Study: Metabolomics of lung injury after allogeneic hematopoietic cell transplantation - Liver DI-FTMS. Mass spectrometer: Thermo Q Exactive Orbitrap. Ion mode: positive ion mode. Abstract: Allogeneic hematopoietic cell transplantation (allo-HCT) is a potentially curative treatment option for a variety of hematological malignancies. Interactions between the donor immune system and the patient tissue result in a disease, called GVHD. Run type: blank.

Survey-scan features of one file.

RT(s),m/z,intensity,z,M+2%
451,672.147,4.5e4,-,-
451,315.309,4.0e4,-,-
456,769.608,2.1e5,1,-
456,810.790,5.7e4,-,-
456,562.343,5.3e4,-,-
456,531.990,4.8e4,-,-
456,716.630,4.6e4,-,-
456,612.432,4.4e4,-,-
456,238.144,3.5e4,-,-
456,377.316,3.4e4,-,-
462,362.926,5.9e4,-,-
467,546.006,4.4e4,-,-
467,1017.788,4.0e4,-,-
467,227.237,3.9e4,-,-
472,835.237,4.7e4,-,-
478,909.335,8.6e4,-,-
478,265.253,4.9e4,-,-
478,870.749,4.0e4,-,-
483,873.395,4.3e4,-,-
489,1203.833,5.4e4,-,-
489,981.777,5.1e4,-,-
489,270.978,5.0e4,-,-
494,228.232,5.0e4,-,-
510,518.476,4.9e4,-,-
515,1054.797,5.3e4,-,-
515,1314.862,5.0e4,-,-
515,354.191,4.9e4,-,-
515,1069.606,4.7e4,-,-
515,700.484,4.3e4,-,-
515,1577.426,4.0e4,-,-
515,612.547,3.4e4,-,-
521,656.458,4.2e4,-,-
526,765.546,5.7e4,-,-
526,947.911,4.1e4,-,-
532,909.335,8.4e4,-,-
532,1335.328,5.3e4,-,-
532,625.209,4.5e4,-,-
532,1241.343,4.4e4,-,-
532,391.332,4.2e4,-,-
532,1281.348,4.1e4,-,-
537,881.880,4.5e4,-,-
542,1315.862,4.4e4,-,-
542,835.551,3.7e4,-,-
548,1018.786,6.3e4,-,-
548,753.627,5.4e4,-,-
548,430.914,4.4e4,-,-
553,872.392,1.3e5,-,-
559,546.508,5.5e4,-,-
559,906.759,5.3e4,-,-
559,943.769,4.7e4,-,-
559,1017.787,4.6e4,-,-
559,700.635,4.3e4,-,-
559,1167.324,3.7e4,-,-
564,531.990,5.9e4,-,-
564,230.248,4.8e4,-,-
569,365.303,9.7e4,-,-
569,1211.571,5.9e4,-,-
569,907.758,5.2e4,-,-
569,984.893,4.9e4,-,-
569,1277.852,4.4e4,-,-
569,298.274,3.8e4,-,-
575,223.096,4.4e4,-,-
575,1463.399,4.1e4,-,-
575,944.469,3.9e4,-,-
575,1564.994,3.9e4,-,-
580,465.218,5.4e4,-,-
580,696.526,4.0e4,-,-
585,1055.796,5.8e4,-,-
585,1211.549,5.6e4,-,-
585,271.263,4.8e4,-,-
591,1211.502,5.5e4,-,-
596,1211.524,9.3e4,-,-
602,684.612,4.5e4,-,-
602,873.395,4.3e4,-,-
612,255.268,4.0e4,-,-
623,769.608,6.4e5,-,-
